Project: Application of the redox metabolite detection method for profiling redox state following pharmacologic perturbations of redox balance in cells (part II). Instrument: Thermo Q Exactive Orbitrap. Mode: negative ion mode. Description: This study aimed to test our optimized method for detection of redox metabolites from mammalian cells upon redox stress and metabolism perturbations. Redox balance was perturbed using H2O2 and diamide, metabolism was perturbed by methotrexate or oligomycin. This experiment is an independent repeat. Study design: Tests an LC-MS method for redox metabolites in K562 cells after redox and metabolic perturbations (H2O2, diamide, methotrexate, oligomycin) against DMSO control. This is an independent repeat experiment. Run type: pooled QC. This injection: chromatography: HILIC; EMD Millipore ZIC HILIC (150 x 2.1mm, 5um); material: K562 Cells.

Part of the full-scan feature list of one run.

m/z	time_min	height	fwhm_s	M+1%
406.010	9.92	6.1e4	9	-
277.145	9.92	6.0e4	32	-
248.984	9.92	5.9e4	4	-
525.038	9.94	6.7e5	13	21
354.073	9.94	2.0e5	10	-
675.073	9.96	6.9e5	8	19
503.015	9.96	4.4e5	13	13
229.012	9.96	2.5e5	13	-
343.021	9.96	2.5e5	9	-
930.090	9.96	1.8e5	9	-
503.104	9.96	1.6e5	13	-
210.034	9.96	1.5e5	13	-
170.028	9.96	1.2e5	56	-
151.994	9.96	1.2e5	21	-
379.029	9.96	7.1e4	4	-
697.055	9.96	6.9e4	9	-
503.115	9.96	6.5e4	13	-
409.009	9.96	6.3e4	9	-
447.992	9.98	1.0e5	14	-
435.079	10.00	5.6e5	15	20
363.034	10.00	3.8e5	13	10
502.024	10.00	1.3e5	9	-
541.002	10.00	1.0e5	5	-
269.249	10.00	8.3e4	6	-
275.042	10.00	8.0e4	20	-
173.082	10.00	7.8e4	37	-
389.013	10.00	7.6e4	6	-
290.968	10.00	7.1e4	6	-
158.127	10.00	6.8e4	15	-
448.030	10.00	5.8e4	4	-
337.078	10.00	5.8e4	13	-
446.034	10.01	4.1e5	13	-
220.179	10.03	2.6e5	197	-
382.043	10.03	2.0e5	10	-
341.110	10.03	1.1e5	13	-
251.052	10.03	1.0e5	12	-
736.076	10.03	9.0e4	9	-
116.983	10.03	8.2e4	28	-
466.003	10.03	7.6e4	13	-
569.128	10.03	7.4e4	6	-
576.162	10.03	7.1e4	6	-
160.025	10.03	7.0e4	9	-
319.031	10.03	6.7e4	6	-
284.268	10.03	6.6e4	6	-
250.973	10.03	5.7e4	6	-
487.101	10.05	7.7e5	11	19
714.095	10.07	9.9e5	9	23
91.022	10.07	8.6e5	60	-
166.015	10.07	1.7e5	13	-
513.088	10.07	1.5e5	7	-
122.025	10.07	1.2e5	17	-
381.045	10.07	1.1e5	12	-
447.037	10.07	1.1e5	9	-
925.132	10.07	8.9e4	9	-
223.029	10.07	8.6e4	26	-
593.080	10.07	8.1e4	5	-
415.078	10.07	7.4e4	15	-
137.034	10.07	7.1e4	15	-
169.087	10.07	6.5e4	30	-
542.108	10.07	6.1e4	9	-
308.099	10.07	5.8e4	13	-
393.096	10.09	5.6e5	11	10
548.092	10.09	2.6e5	8	15
637.061	10.09	1.7e5	9	-
449.071	10.09	9.8e4	10	31
698.140	10.09	8.5e4	9	-
88.040	10.10	9.3e5	32	-
112.052	10.10	7.7e5	9	-
120.981	10.10	7.3e5	11	-
289.995	10.10	5.4e5	8	-
130.062	10.10	4.0e5	9	-
386.061	10.10	3.6e5	9	20
604.132	10.10	3.3e5	10	16
443.048	10.10	3.1e5	11	6
429.059	10.10	2.9e5	10	9
274.105	10.10	2.6e5	12	-
211.026	10.10	2.5e5	11	-
815.172	10.10	2.0e5	9	-
176.936	10.10	1.7e5	11	-
164.057	10.10	1.1e5	15	-
247.976	10.10	1.1e5	12	-
185.082	10.10	1.1e5	13	-
102.970	10.10	1.0e5	11	-
288.006	10.10	9.0e4	6	-
403.054	10.10	8.1e4	6	-
253.032	10.10	7.9e4	7	-
166.044	10.10	7.3e4	15	-
118.999	10.10	7.1e4	13	-
200.986	10.10	5.8e4	43	-
632.103	10.12	1.0e6	8	13
232.011	10.12	7.9e5	13	-
323.029	10.12	6.3e5	13	13
298.070	10.14	4.2e5	12	18
843.143	10.14	4.0e5	9	-
313.045	10.14	3.9e5	9	6
259.023	10.14	3.6e5	12	-
654.086	10.14	2.2e5	8	8
865.124	10.14	1.4e5	9	-
274.042	10.14	1.4e5	14	-
231.998	10.14	1.3e5	13	-
